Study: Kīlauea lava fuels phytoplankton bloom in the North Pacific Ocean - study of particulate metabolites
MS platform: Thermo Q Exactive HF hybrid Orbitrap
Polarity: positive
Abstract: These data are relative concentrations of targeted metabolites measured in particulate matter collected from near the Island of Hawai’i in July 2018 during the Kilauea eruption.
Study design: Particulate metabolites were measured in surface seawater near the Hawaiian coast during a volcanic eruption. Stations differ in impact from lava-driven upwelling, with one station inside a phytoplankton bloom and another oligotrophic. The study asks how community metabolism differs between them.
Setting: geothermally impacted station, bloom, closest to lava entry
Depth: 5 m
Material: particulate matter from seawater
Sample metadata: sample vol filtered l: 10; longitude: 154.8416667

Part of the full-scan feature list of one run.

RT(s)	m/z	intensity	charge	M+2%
68	247.1290	9.0e4	-	-
68	107.0496	8.7e4	-	-
68	228.0478	8.1e4	-	-
68	183.9885	6.9e4	-	-
68	318.1662	6.8e4	-	-
68	188.0555	6.4e4	-	-
68	210.0504	5.9e4	-	-
68	143.0703	9.0e4	-	-
69	220.1181	1.2e5	-	-
69	242.0999	4.1e4	-	-
69	135.0805	5.7e4	-	-
69	230.0594	5.4e4	-	-
69	223.0941	3.7e5	-	-
69	183.1016	2.6e5	-	-
69	203.1391	2.0e5	-	-
69	260.1606	1.4e5	-	-
69	250.0936	9.6e4	-	-
69	215.9800	5.0e4	-	-
69	105.0339	4.5e4	-	-
69	304.1868	4.4e4	-	-
70	285.1446	4.1e5	1	-
70	119.0858	1.6e5	-	-
70	147.0805	1.1e5	-	-
70	162.0775	8.6e4	-	-
70	141.9835	7.2e4	-	-
70	119.0360	4.9e4	-	-
70	148.5225	4.4e4	-	-
70	200.1282	4.2e4	-	-
70	253.1068	5.1e4	-	-
70	286.1761	4.8e4	-	-
70	137.0962	1.1e5	-	-
70	183.9882	6.4e4	-	-
70	180.5744	5.5e4	-	-
70	179.0679	4.2e4	-	-
71	246.1701	1.4e5	-	-
71	233.1496	1.1e5	-	-
71	146.9614	1.2e5	-	-
71	236.9854	1.1e5	-	-
71	187.0942	8.2e4	-	-
71	161.0961	4.6e4	-	-
71	237.9197	4.3e4	-	-
72	94.5465	2.2e5	-	-
72	131.9299	1.4e5	-	-
72	201.1470	7.2e4	-	-
72	181.0972	7.6e4	-	-
72	348.0704	4.4e4	-	-
73	219.0475	4.1e5	-	-
73	180.1594	1.4e5	-	-
73	117.0913	1.0e5	-	-
73	152.1282	6.1e4	-	-
73	156.1020	5.1e4	-	-
73	110.5220	1.5e5	-	-
73	216.0958	1.3e5	-	-
73	322.1875	1.2e5	-	-
73	224.0972	4.1e4	-	-
74	122.0603	2.2e5	-	-
74	332.1817	5.1e4	-	-
74	243.1341	5.0e4	-	-
74	125.9612	4.9e4	-	-
74	148.9771	5.1e5	-	-
74	149.9404	2.7e5	-	-
74	220.0508	6.1e4	-	-
74	297.1923	6.0e4	-	-
74	213.9695	6.0e4	-	-
74	192.0244	5.4e4	-	-
74	201.0733	4.4e4	-	-
74	269.1133	4.2e4	-	-
75	159.9692	4.8e5	-	-
75	195.9588	1.1e5	-	-
75	199.1693	9.6e4	-	-
75	183.9884	6.7e4	-	-
75	171.0628	4.2e4	-	-
75	90.9482	1.2e5	-	-
75	151.9375	9.3e4	-	-
75	234.9471	6.9e4	-	-
75	313.2235	6.0e4	-	-
75	170.0425	5.9e4	-	-
75	260.1508	4.0e4	-	-
75	301.1151	1.3e5	-	-
75	160.0228	6.6e4	-	-
75	180.5747	5.6e4	-	-
75	162.0914	4.0e4	-	-
76	296.6057	1.6e5	-	-
76	239.1027	4.8e4	-	-
76	261.1445	4.7e5	1	-
76	166.9432	6.2e4	-	-
76	197.1223	4.3e4	-	-
77	283.1267	5.3e4	-	-
77	141.9834	5.9e4	-	-
77	135.0442	5.1e4	-	-
77	110.5220	1.3e5	-	-
78	94.5461	2.5e5	-	-
78	143.1067	2.8e5	-	-
78	99.0139	6.8e4	-	-
78	277.1049	1.1e5	-	-
78	155.1067	1.1e5	-	-
78	180.0880	8.1e4	-	-
78	133.0860	5.5e4	-	-
78	388.2192	4.2e4	-	-
78	110.5220	1.2e5	-	-
78	177.1122	4.2e4	-	-
79	253.1480	8.3e4	-	-
79	253.1184	5.9e4	-	-
79	231.1202	5.5e4	-	-
79	160.0227	5.5e4	-	-
79	201.1098	1.9e5	-	-
79	428.7484	1.4e5	2	-
79	152.0567	8.8e5	1	-
79	268.1041	2.5e5	-	-
79	290.0861	5.8e4	-	-
80	275.1102	4.0e5	1	-
80	194.1289	2.2e5	-	-
80	223.1077	1.8e5	-	-
80	270.1549	1.6e5	-	-
80	214.1152	4.6e4	-	-
80	178.1227	2.2e5	-	-
80	253.1282	1.5e5	-	-
80	316.1968	1.4e5	-	-
80	298.1861	1.0e5	-	-
80	201.1471	9.5e4	-	-
80	310.1398	7.3e4	-	-
80	141.9835	6.9e4	-	-
80	142.0976	5.8e4	-	-
80	300.1919	4.1e4	-	-
80	321.1521	1.2e5	-	-
81	116.0168	7.4e4	-	-
81	211.1315	4.7e4	-	-
81	95.5460	4.0e4	-	-
81	284.0991	1.5e5	-	-
81	196.0831	4.7e4	-	-
81	110.5220	1.6e5	-	-
81	234.0675	1.6e5	-	-
82	150.0852	4.0e5	1	-
82	232.1545	2.1e5	-	-
82	265.0796	8.1e4	-	-
82	222.6628	6.1e4	-	-
82	184.5400	4.0e4	-	-
82	178.0863	3.8e5	1	-
82	127.0504	2.2e5	-	-
82	122.0603	2.1e5	-	-
82	212.0857	5.4e4	-	-
82	125.0712	4.4e4	-	-
82	208.1333	9.3e4	-	-
83	178.0724	2.0e5	-	-
83	213.1849	4.2e4	-	-
83	200.9913	5.2e4	-	-
83	226.1368	4.4e4	-	-
83	99.0141	8.0e4	-	-
84	372.7164	2.0e5	2	-
84	237.1235	7.1e4	-	-
84	105.0703	6.8e4	-	-
84	94.5463	2.1e5	-	-
84	172.9775	6.7e4	-	-
85	226.0386	6.1e4	-	-
85	180.5745	6.0e4	-	-
85	215.9935	4.1e4	-	-
85	295.1291	4.0e4	-	-
85	239.1755	6.3e5	1	-
85	379.6337	1.1e5	-	-
85	148.1121	4.9e4	-	-
85	214.9003	4.1e4	-	-
85	173.9578	4.1e4	-	-
85	94.5462	2.3e5	-	-
85	141.9836	8.1e4	-	-
85	200.9911	5.9e4	-	-
85	186.1854	4.6e4	-	-
86	117.1026	9.5e4	-	-
86	211.0617	5.7e4	-	-
86	298.1148	1.0e5	-	-
86	160.0228	6.2e4	-	-
86	248.1700	5.8e4	-	-
86	311.2079	5.4e4	-	-
86	354.0889	4.1e4	-	-
86	114.9718	1.6e5	-	-
86	216.0958	1.3e5	-	-
86	111.5222	4.9e4	-	-
87	332.2181	4.1e4	-	-
87	181.0853	4.0e4	-	-
87	220.0831	6.6e4	-	-
87	222.5968	5.6e4	-	-
87	124.0871	1.0e5	-	-
87	114.9674	6.0e4	-	-
87	250.0936	5.9e4	-	-
88	180.5747	6.0e4	-	-
88	246.0367	5.5e4	-	-
88	247.1667	3.5e5	-	-
88	137.0598	7.4e4	-	-
88	241.6580	6.4e4	-	-
88	200.9911	4.8e4	-	-
88	302.2075	4.6e4	-	-
88	226.1439	1.5e5	-	-
88	157.0860	1.3e5	-	-
88	230.0595	1.0e5	-	-
88	174.9567	9.0e4	-	-
88	142.0864	5.7e4	-	-
88	230.0847	4.0e4	-	-
89	94.5463	1.9e5	-	-
89	141.9835	7.9e4	-	-
89	181.0836	7.2e4	-	-
89	180.5747	5.1e4	-	-
89	96.9614	4.8e4	-	-
90	229.1549	1.5e5	-	-
90	403.1212	5.9e4	-	-
90	200.9724	1.7e5	-	-
90	200.9912	5.3e4	-	-
90	133.9270	4.9e4	-	-
90	213.2834	4.8e4	-	-
90	288.1738	4.5e4	-	-
90	110.5221	1.7e5	-	-
90	99.0142	9.2e4	-	-
91	201.1099	7.6e4	-	-
91	180.5745	5.0e4	-	-
91	98.0141	4.4e4	-	-
91	170.0812	1.1e5	-	-
91	108.5179	4.7e4	-	-
91	181.1274	1.5e5	-	-
91	169.1274	1.1e5	-	-
91	138.0883	8.7e4	-	-
91	127.0392	5.4e4	-	-
91	117.9548	4.5e4	-	-
92	253.1184	9.4e4	-	-
92	279.1341	4.1e4	-	-
92	141.9834	7.6e4	-	-
92	180.1363	5.6e4	-	-
93	166.0802	7.0e4	-	-
93	131.5336	4.9e4	-	-
93	223.1078	1.2e5	-	-
93	172.9962	4.3e4	-	-
93	196.0830	7.5e5	1	-
93	230.6602	4.9e4	-	-
94	171.0992	3.6e5	-	-
94	149.1173	6.7e4	-	-
94	141.9835	8.2e4	-	-
94	280.1292	7.8e4	-	-
94	185.1173	5.1e4	-	-
95	112.0760	5.3e4	-	-
96	227.0663	4.9e4	-	-
96	167.1067	1.2e5	-	-
96	141.9834	6.9e4	-	-
96	225.1097	4.2e4	-	-
97	235.6707	4.8e4	-	-
97	195.1017	4.8e4	-	-
97	163.0424	4.0e4	-	-
97	136.0734	1.1e5	-	-
97	152.0707	5.9e4	-	-
97	171.9930	8.6e5	-	-
97	328.2331	6.6e5	1	-
97	231.1704	2.1e5	-	-
97	200.9907	5.6e4	-	-
97	180.5747	4.2e4	-	-
98	130.9666	2.9e5	-	-
98	99.0141	9.5e4	-	-
98	321.1312	5.5e4	-	-
98	216.0492	5.1e4	-	-
98	141.9835	8.3e4	-	-
98	125.0712	4.3e4	-	-
99	275.8890	7.5e4	-	-
99	222.5975	5.6e4	-	-
99	167.0700	4.3e4	-	-
99	200.9908	4.7e4	-	-
99	365.1784	4.2e4	-	-
99	360.2229	1.3e5	-	-
100	237.1234	1.0e5	-	-
100	141.9835	8.1e4	-	-
100	294.1449	1.0e5	-	-
100	111.0206	5.0e5	-	-
100	314.1810	2.7e5	1	-
100	319.1365	1.4e5	-	-
100	245.1862	6.5e4	-	-
100	342.2125	5.6e4	-	-
101	189.9591	1.4e5	-	-
101	297.1545	8.7e4	-	-
101	249.6737	5.0e4	-	-
101	111.5222	4.8e4	-	-
101	303.8839	1.3e5	-	-
101	302.1963	1.0e5	-	-
101	267.1340	7.1e4	-	-
101	360.2132	4.3e4	-	-
102	186.9563	4.6e5	-	-
102	213.1097	6.3e4	-	-
103	128.0708	3.5e5	-	-
103	196.1160	9.9e4	-	-
103	195.1098	5.7e4	-	-
103	174.0762	2.1e5	-	-
103	94.5465	1.5e5	-	-
103	196.0581	1.3e5	-	-
103	197.1223	6.7e4	-	-
103	180.5744	4.9e4	-	-
103	214.9003	4.7e4	-	-
103	223.0966	1.4e5	-	-
103	156.9661	1.0e5	-	-
103	114.0553	7.7e4	-	-
103	245.1360	4.4e4	-	-
104	128.9509	6.0e5	-	-
104	141.9835	6.9e4	-	-
104	236.0778	4.0e4	-	-
104	200.9913	4.9e4	-	-
105	99.5127	2.3e5	-	-
105	216.0956	1.3e5	-	-
105	281.1497	5.0e4	-	-
105	181.0858	4.5e4	-	-
106	114.0737	2.3e5	-	-
106	238.2013	4.7e4	-	-
106	215.1254	5.5e5	1	-
106	110.5221	2.1e5	-	-
106	94.5463	1.7e5	-	-
106	193.1436	1.1e5	-	-
106	134.0635	6.9e4	-	-
107	295.1290	1.1e5	-	-
108	141.9835	8.0e4	-	-
108	173.0809	4.3e4	-	-
108	296.1356	5.1e4	-	-
109	130.1592	6.3e5	1	-
109	124.0414	4.1e5	-	-
110	200.9909	5.8e4	-	-
110	111.5220	5.1e4	-	-
110	213.2833	4.7e4	-	-
110	214.9004	4.6e4	-	-
111	200.9909	5.1e4	-	-
111	158.1177	4.1e4	-	-
112	222.5976	4.8e4	-	-
112	99.0142	9.6e4	-	-
112	111.5218	4.1e4	-	-
113	210.0585	4.1e5	-	-
113	385.1106	1.9e5	-	-
113	94.5461	1.5e5	-	-
113	258.1814	1.4e5	-	-
113	323.7105	7.5e4	-	-
113	407.0925	5.8e4	-	-
113	222.6628	5.4e4	-	-
113	183.1017	1.4e5	-	-
113	294.6896	6.8e4	-	-
114	124.0414	3.9e5	-	-
114	171.1015	7.3e4	-	-
114	180.5747	4.7e4	-	-
114	172.9960	4.2e4	-	-
114	200.9913	5.6e4	-	-
115	141.9835	8.4e4	-	-
115	111.5222	5.1e4	-	-
116	192.0929	1.1e5	-	-
116	171.1016	7.4e4	-	-
116	230.0982	4.8e4	-	-
116	209.1195	1.0e5	-	-
116	94.5472	9.9e4	-	-
117	146.0601	8.6e4	-	-
117	227.0793	7.4e4	-	-
117	159.0918	4.8e4	-	-
117	144.0809	5.4e4	-	-
118	130.0653	4.3e4	-	-
118	141.9835	8.2e4	-	-
118	222.5978	4.9e4	-	-
118	99.0142	8.0e4	-	-
118	317.5096	7.2e4	-	-
119	111.5221	4.5e4	-	-
119	475.2592	5.5e4	-	-
120	214.0639	5.5e4	-	-
120	317.1751	1.3e5	-	-
120	180.5745	4.0e4	-	-
120	216.0960	1.5e5	-	-
120	214.1152	6.4e4	-	-
121	246.1701	1.3e5	-	-
121	100.5104	9.9e4	-	-
121	214.9003	5.2e4	-	-
121	213.2834	5.2e4	-	-
122	263.1391	6.1e4	-	-
122	124.0414	3.7e5	-	-
122	226.0532	1.7e5	-	-
122	171.1016	6.5e4	-	-
122	172.9963	4.0e4	-	-
123	229.0724	5.5e4	-	-
123	167.0340	4.9e4	-	-
123	168.0958	1.4e5	-	-
124	150.0853	1.2e5	-	-
124	246.0075	4.0e4	-	-
124	294.6897	4.0e4	-	-
125	169.0859	7.7e4	-	-
125	171.1015	6.9e4	-	-
125	200.9910	5.5e4	-	-
125	179.0638	4.3e4	-	-
125	204.9669	7.6e4	-	-
125	167.0703	4.3e4	-	-
125	349.1834	5.2e5	1	-
125	372.2594	3.6e5	1	-
125	108.5179	4.4e4	-	-
125	111.5220	4.3e4	-	-
125	365.1574	4.2e4	-	-
126	327.2015	8.4e5	1	-
126	141.9835	8.1e4	-	-
126	111.5412	1.1e5	-	-
127	99.0141	1.0e5	-	-
127	253.1911	6.8e4	-	-
127	145.0001	7.9e4	-	-
127	298.0969	1.0e5	-	-
127	314.0919	5.0e4	-	-
127	240.0544	4.6e4	-	-
128	136.0758	1.0e5	-	-
128	111.5220	4.4e4	-	-
128	171.1015	6.5e4	-	-
128	167.0702	4.1e4	-	-
129	141.9834	9.0e4	-	-
